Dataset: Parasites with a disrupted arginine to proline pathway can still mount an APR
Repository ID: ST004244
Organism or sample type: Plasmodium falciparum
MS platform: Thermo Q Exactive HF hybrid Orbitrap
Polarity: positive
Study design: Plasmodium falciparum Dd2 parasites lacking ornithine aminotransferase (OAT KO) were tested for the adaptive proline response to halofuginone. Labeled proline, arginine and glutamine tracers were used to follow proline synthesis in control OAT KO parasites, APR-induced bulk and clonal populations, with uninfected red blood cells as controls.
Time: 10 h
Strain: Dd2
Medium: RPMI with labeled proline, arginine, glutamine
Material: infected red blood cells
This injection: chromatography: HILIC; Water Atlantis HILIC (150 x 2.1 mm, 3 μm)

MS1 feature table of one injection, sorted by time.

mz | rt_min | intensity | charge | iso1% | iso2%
686.156 | 4.40 | 5.5e5 | 1 | 37 | 30
703.183 | 4.40 | 2.4e6 | - | - | -
648.165 | 4.40 | 6.3e5 | 1 | 38 | -
179.040 | 4.40 | 5.1e5 | - | - | -
684.141 | 4.40 | 3.8e5 | 1 | 54 | 35
118.065 | 4.42 | 7.3e5 | - | - | -
141.000 | 4.42 | 6.4e5 | - | - | -
158.027 | 4.43 | 1.7e6 | - | - | -
195.123 | 4.43 | 3.5e6 | - | - | -
314.091 | 4.43 | 2.8e6 | 1 | 13 | 4
250.987 | 4.43 | 1.0e6 | - | - | -
136.062 | 4.43 | 6.1e5 | - | - | -
217.104 | 4.43 | 4.8e5 | - | - | -
216.085 | 4.45 | 1.0e6 | - | - | -
198.185 | 4.45 | 3.6e6 | - | - | -
100.075 | 4.45 | 2.6e6 | - | - | -
196.169 | 4.45 | 2.5e6 | - | - | -
118.065 | 4.47 | 7.7e5 | - | - | -
80.948 | 4.47 | 3.8e5 | - | - | -
202.216 | 4.48 | 5.2e5 | - | - | -
177.043 | 4.48 | 5.5e5 | - | - | -
198.185 | 4.49 | 3.6e6 | - | - | -
196.169 | 4.49 | 2.4e6 | - | - | -
158.027 | 4.50 | 2.4e6 | - | - | -
141.000 | 4.50 | 7.8e5 | - | - | -
196.169 | 4.50 | 2.4e6 | - | - | -
100.075 | 4.50 | 2.5e6 | - | - | -
202.216 | 4.51 | 5.6e5 | - | - | -
198.185 | 4.53 | 3.4e6 | - | - | -
196.169 | 4.53 | 2.4e6 | - | - | -
130.159 | 4.54 | 2.0e6 | - | - | -
118.065 | 4.54 | 9.2e5 | - | - | -
130.159 | 4.55 | 2.2e6 | - | - | -
158.027 | 4.56 | 2.3e6 | - | - | -
216.085 | 4.56 | 1.1e6 | - | - | -
141.000 | 4.56 | 8.4e5 | - | - | -
198.185 | 4.57 | 3.5e6 | - | - | -
100.075 | 4.57 | 2.5e6 | - | - | -
216.085 | 4.58 | 1.2e6 | - | - | -
265.003 | 4.59 | 5.8e5 | - | - | -
199.188 | 4.60 | 5.2e5 | - | - | -
100.075 | 4.61 | 2.6e6 | - | - | -
158.027 | 4.61 | 2.5e6 | - | - | -
141.000 | 4.61 | 8.7e5 | - | - | -
118.065 | 4.61 | 1.0e6 | - | - | -
216.085 | 4.61 | 1.3e6 | 1 | 12 | -
125.090 | 4.62 | 8.4e5 | - | - | -
130.159 | 4.63 | 2.7e6 | - | - | -
195.087 | 4.63 | 4.0e5 | - | - | -
100.075 | 4.64 | 2.6e6 | - | - | -
118.065 | 4.64 | 1.0e6 | - | - | -
158.027 | 4.65 | 3.0e6 | - | - | -
139.050 | 4.65 | 5.6e5 | - | - | -
100.075 | 4.65 | 2.4e6 | - | - | -
130.159 | 4.66 | 2.8e6 | - | - | -
158.027 | 4.67 | 3.0e6 | - | - | -
216.085 | 4.67 | 1.4e6 | - | - | -
550.628 | 4.67 | 6.1e5 | 1 | 35 | 8
100.075 | 4.67 | 2.5e6 | - | - | -
198.185 | 4.68 | 3.6e6 | - | - | -
522.597 | 4.68 | 3.8e5 | 1 | 45 | 8
202.216 | 4.69 | 1.1e6 | - | - | -
289.292 | 4.69 | 2.3e6 | - | - | -
625.518 | 4.69 | 4.3e5 | 1 | 49 | -
139.050 | 4.69 | 1.7e6 | 1 | 7 | -
80.948 | 4.71 | 3.8e5 | - | - | -
118.065 | 4.71 | 9.8e5 | - | - | -
141.000 | 4.71 | 9.2e5 | - | - | -
125.090 | 4.72 | 6.6e5 | - | - | -
190.071 | 4.72 | 5.2e5 | 1 | 10 | -
601.518 | 4.73 | 3.5e6 | 1 | 41 | -
599.503 | 4.73 | 1.3e6 | 1 | 46 | -
220.081 | 4.73 | 5.8e5 | - | - | -
339.288 | 4.73 | 3.8e5 | 1 | 22 | -
186.216 | 4.73 | 6.6e5 | 1 | 14 | -
130.050 | 4.74 | 6.4e5 | 1 | 7 | -
158.027 | 4.74 | 2.7e6 | - | - | -
186.217 | 4.75 | 6.5e5 | - | - | -
573.487 | 4.75 | 4.4e5 | 1 | 48 | -
575.502 | 4.76 | 1.7e6 | 1 | 37 | -
141.000 | 4.76 | 9.1e5 | - | - | -
198.185 | 4.78 | 3.5e6 | - | - | -
577.518 | 4.78 | 1.8e6 | 1 | 46 | -
326.377 | 4.78 | 5.4e5 | 1 | 23 | -
158.027 | 4.78 | 2.7e6 | - | - | -
216.085 | 4.78 | 1.4e6 | - | - | -
196.169 | 4.79 | 2.4e6 | - | - | -
118.065 | 4.79 | 1.0e6 | - | - | -
313.273 | 4.80 | 1.3e6 | - | - | -
242.284 | 4.80 | 1.1e6 | 1 | 20 | -
360.361 | 4.81 | 1.7e6 | 1 | 25 | 6
298.346 | 4.81 | 8.0e5 | 1 | 23 | -
186.216 | 4.81 | 9.9e5 | - | - | -
198.185 | 4.81 | 3.6e6 | - | - | -
118.065 | 4.81 | 1.0e6 | - | - | -
196.169 | 4.82 | 2.4e6 | - | - | -
256.299 | 4.82 | 4.1e5 | 1 | 16 | -
198.185 | 4.83 | 3.4e6 | - | - | -
158.027 | 4.83 | 3.0e6 | - | - | -
270.315 | 4.84 | 4.9e5 | 1 | 20 | -
316.284 | 4.84 | 3.9e5 | 1 | 25 | -
198.185 | 4.85 | 3.5e6 | - | - | -
100.075 | 4.85 | 2.6e6 | - | - | -
358.331 | 4.85 | 7.1e5 | 1 | 23 | -
177.043 | 4.85 | 6.7e5 | - | - | -
187.219 | 4.86 | 5.1e5 | - | - | -
158.027 | 4.86 | 2.4e6 | - | - | -
118.065 | 4.86 | 9.4e5 | - | - | -
141.000 | 4.87 | 8.9e5 | - | - | -
202.216 | 4.87 | 2.9e6 | 1 | 16 | -
330.299 | 4.87 | 2.4e6 | 1 | 20 | -
228.268 | 4.87 | 7.0e5 | 1 | 16 | -
286.273 | 4.87 | 5.2e5 | - | - | -
256.175 | 4.87 | 4.0e5 | - | - | -
239.148 | 4.88 | 1.9e6 | - | - | -
272.294 | 4.88 | 7.8e5 | - | - | -
300.289 | 4.88 | 3.4e6 | 1 | 20 | 2
187.219 | 4.88 | 7.5e5 | 1 | 13 | -
368.424 | 4.89 | 3.0e6 | 1 | 29 | 5
80.948 | 4.89 | 3.9e5 | - | - | -
158.027 | 4.89 | 2.8e6 | - | - | -
100.075 | 4.89 | 2.3e6 | - | - | -
258.278 | 4.89 | 8.9e5 | - | - | -
346.309 | 4.89 | 5.8e5 | 1 | 29 | -
216.085 | 4.90 | 1.3e6 | - | - | -
168.065 | 4.90 | 6.5e5 | - | - | -
164.056 | 4.90 | 5.8e5 | - | - | -
358.367 | 4.91 | 3.1e6 | 1 | 22 | 3
340.393 | 4.91 | 7.0e5 | 1 | 27 | -
332.315 | 4.91 | 4.7e5 | - | - | -
261.130 | 4.91 | 4.4e5 | - | - | -
304.284 | 4.91 | 9.6e5 | 1 | 16 | -
200.237 | 4.91 | 5.6e5 | 1 | 16 | -
244.263 | 4.92 | 3.5e6 | 1 | 15 | -
242.284 | 4.92 | 2.7e6 | 1 | 15 | -
168.065 | 4.92 | 1.1e6 | - | - | -
144.982 | 4.92 | 9.9e5 | - | - | -
146.980 | 4.92 | 4.3e5 | - | - | -
239.148 | 4.93 | 1.6e6 | - | - | -
164.056 | 4.93 | 7.1e5 | 1 | 9 | -
497.059 | 4.93 | 6.9e5 | - | - | -
312.361 | 4.93 | 6.6e5 | 1 | 22 | -
501.053 | 4.93 | 6.4e5 | - | - | -
348.325 | 4.93 | 3.9e5 | 1 | 19 | -
198.185 | 4.94 | 3.2e6 | - | - | -
302.304 | 4.94 | 1.1e6 | 1 | 20 | -
150.055 | 4.94 | 7.3e5 | 1 | 9 | -
290.296 | 4.94 | 6.8e5 | - | - | -
187.144 | 4.94 | 5.8e5 | - | - | -
330.335 | 4.94 | 5.3e5 | 1 | 18 | -
318.278 | 4.94 | 4.9e5 | 1 | 22 | -
196.169 | 4.94 | 2.2e6 | - | - | -
158.027 | 4.94 | 2.2e6 | - | - | -
144.982 | 4.94 | 1.1e6 | - | - | -
102.128 | 4.95 | 4.2e5 | - | - | -
179.040 | 4.96 | 6.1e5 | - | - | -
177.043 | 4.96 | 5.6e5 | - | - | -
72.071 | 4.96 | 4.3e5 | - | - | -
196.169 | 4.96 | 2.2e6 | - | - | -
158.027 | 4.96 | 2.0e6 | - | - | -
198.185 | 4.97 | 3.3e6 | 1 | 12 | -
100.075 | 4.97 | 2.5e6 | - | - | -
168.065 | 4.97 | 8.7e5 | - | - | -
144.982 | 4.98 | 1.4e6 | 1 | 6 | 48
231.170 | 4.98 | 4.5e5 | 1 | 13 | -
138.043 | 4.99 | 4.4e5 | - | - | -
158.027 | 5.00 | 2.0e6 | 1 | 6 | -
217.154 | 5.00 | 8.7e5 | 1 | 12 | -
198.185 | 5.00 | 3.1e6 | - | - | -
165.113 | 5.00 | 5.8e5 | - | - | -
100.075 | 5.01 | 2.4e6 | - | - | -
196.169 | 5.01 | 2.1e6 | - | - | -
118.065 | 5.01 | 8.0e5 | - | - | -
108.081 | 5.01 | 3.8e5 | 1 | 10 | -
138.043 | 5.02 | 7.7e5 | - | - | -
143.118 | 5.02 | 4.0e5 | - | - | -
138.043 | 5.03 | 9.3e5 | - | - | -
122.097 | 5.03 | 5.1e5 | - | - | -
165.113 | 5.04 | 7.8e5 | - | - | -
102.128 | 5.04 | 5.0e5 | - | - | -
100.075 | 5.05 | 2.1e6 | - | - | -
122.096 | 5.05 | 5.1e5 | - | - | -
118.065 | 5.05 | 7.5e5 | - | - | -
165.113 | 5.06 | 8.1e5 | - | - | -
499.056 | 5.06 | 8.6e5 | - | - | -
283.049 | 5.06 | 4.1e5 | - | - | -
179.040 | 5.07 | 7.0e5 | - | - | -
143.118 | 5.07 | 6.5e5 | - | - | -
124.087 | 5.07 | 3.6e6 | - | - | -
138.043 | 5.07 | 6.3e5 | - | - | -
158.027 | 5.09 | 2.0e6 | - | - | -
141.000 | 5.09 | 6.7e5 | - | - | -
196.169 | 5.09 | 2.0e6 | - | - | -
199.188 | 5.10 | 3.8e5 | - | - | -
165.113 | 5.10 | 9.5e5 | 1 | 10 | -
143.118 | 5.10 | 9.0e5 | - | - | -
102.128 | 5.10 | 5.0e5 | - | - | -
100.075 | 5.11 | 2.1e6 | - | - | -
446.053 | 5.11 | 1.3e6 | - | - | -
715.062 | 5.11 | 9.1e5 | - | - | -
